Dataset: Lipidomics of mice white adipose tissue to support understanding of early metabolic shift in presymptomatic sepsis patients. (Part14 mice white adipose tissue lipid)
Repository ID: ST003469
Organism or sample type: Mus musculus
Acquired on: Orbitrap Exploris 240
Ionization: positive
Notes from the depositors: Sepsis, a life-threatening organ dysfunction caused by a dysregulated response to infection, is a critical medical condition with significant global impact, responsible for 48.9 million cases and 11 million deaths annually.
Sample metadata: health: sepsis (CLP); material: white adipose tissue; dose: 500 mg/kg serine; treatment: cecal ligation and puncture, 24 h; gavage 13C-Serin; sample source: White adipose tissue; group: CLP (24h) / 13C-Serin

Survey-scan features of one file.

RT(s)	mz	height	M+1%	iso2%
381	627.460	2.7e6	41	-
381	788.522	1.2e6	62	25
382	526.483	6.7e6	37	8
382	678.567	5.0e6	47	-
382	650.536	3.2e6	43	-
382	237.185	2.6e6	19	-
382	664.555	1.3e6	45	-
382	599.572	1.1e6	31	-
382	601.444	7.5e5	-	-
383	544.472	5.3e6	36	8
383	600.535	4.4e6	40	8
383	255.195	3.8e6	18	-
383	572.504	2.6e6	42	8
383	549.429	1.3e6	45	-
383	586.520	1.2e6	46	-
383	651.460	2.8e6	44	-
384	674.536	3.1e6	45	-
384	652.551	1.7e6	47	-
384	667.434	9.7e5	45	-
384	714.506	8.1e5	-	-
384	809.587	7.6e5	-	-
385	702.568	4.8e6	68	-
385	688.554	9.8e5	59	-
385	620.465	4.8e6	38	11
385	381.336	2.8e6	26	-
385	670.481	1.7e6	47	13
385	538.483	1.4e6	38	10
385	566.514	1.4e6	54	-
385	515.407	1.2e6	34	-
385	542.478	7.1e5	37	-
386	493.425	2.5e6	34	-
386	680.582	2.1e6	39	15
386	505.386	1.9e6	35	-
386	500.433	1.8e6	39	11
386	450.431	1.8e6	27	-
386	510.452	1.7e6	38	-
386	528.462	1.4e6	-	-
386	483.405	1.3e6	30	-
386	692.582	1.1e6	-	-
386	666.567	9.7e5	39	-
386	629.476	8.1e5	44	-
386	552.499	7.0e5	42	-
387	626.216	2.5e6	54	41
387	437.399	2.3e6	32	-
387	643.490	8.4e5	42	-
387	459.381	8.4e5	31	-
388	412.415	1.0e6	35	-
389	271.190	8.4e5	-	-
390	533.454	7.5e5	36	-
391	515.386	6.0e6	34	10
391	239.237	1.6e6	25	-
391	535.484	9.1e5	54	22
391	975.835	8.9e5	55	-
391	744.261	2.8e6	69	51
391	257.247	2.0e6	19	-
391	221.190	1.9e6	17	-
391	520.472	1.5e6	27	-
391	561.449	1.2e6	44	-
392	723.143	2.7e6	70	53
392	707.169	2.9e6	59	51
392	313.274	1.1e6	27	-
393	667.177	5.5e6	67	49
393	685.187	2.9e6	70	58
393	461.435	1.8e6	41	-
393	745.587	1.6e6	68	17
393	916.591	1.2e6	-	-
393	651.145	1.2e6	54	61
393	563.074	9.7e5	49	45
393	556.494	9.1e5	-	-
393	615.403	8.2e5	49	-
394	759.590	4.3e6	58	18
394	764.522	2.8e6	49	-
394	570.547	2.4e6	42	-
394	579.106	9.3e5	-	-
394	759.278	7.7e5	52	-
394	728.231	7.6e5	69	-
394	369.352	3.3e6	-	-
394	742.568	2.1e6	35	-
394	622.505	1.8e6	46	-
394	698.537	1.1e6	-	-
394	634.504	8.6e5	47	-
394	758.278	8.0e5	-	-
395	684.524	2.5e6	67	-
395	599.429	2.0e6	32	-
395	816.588	7.3e5	67	-
396	493.461	9.3e5	-	-
396	571.433	9.1e5	-	-
396	757.647	8.7e5	-	-
396	365.341	7.1e5	-	-
396	794.569	6.3e6	43	16
396	672.520	3.2e6	52	-
396	566.478	2.0e6	43	27
396	590.477	1.3e6	-	-
396	425.399	1.2e6	25	-
396	762.544	8.5e5	-	-
396	550.483	8.3e5	31	-
397	706.538	6.3e6	44	14
397	778.534	5.0e6	53	-
397	730.537	3.8e6	44	-
397	882.601	3.6e6	55	24
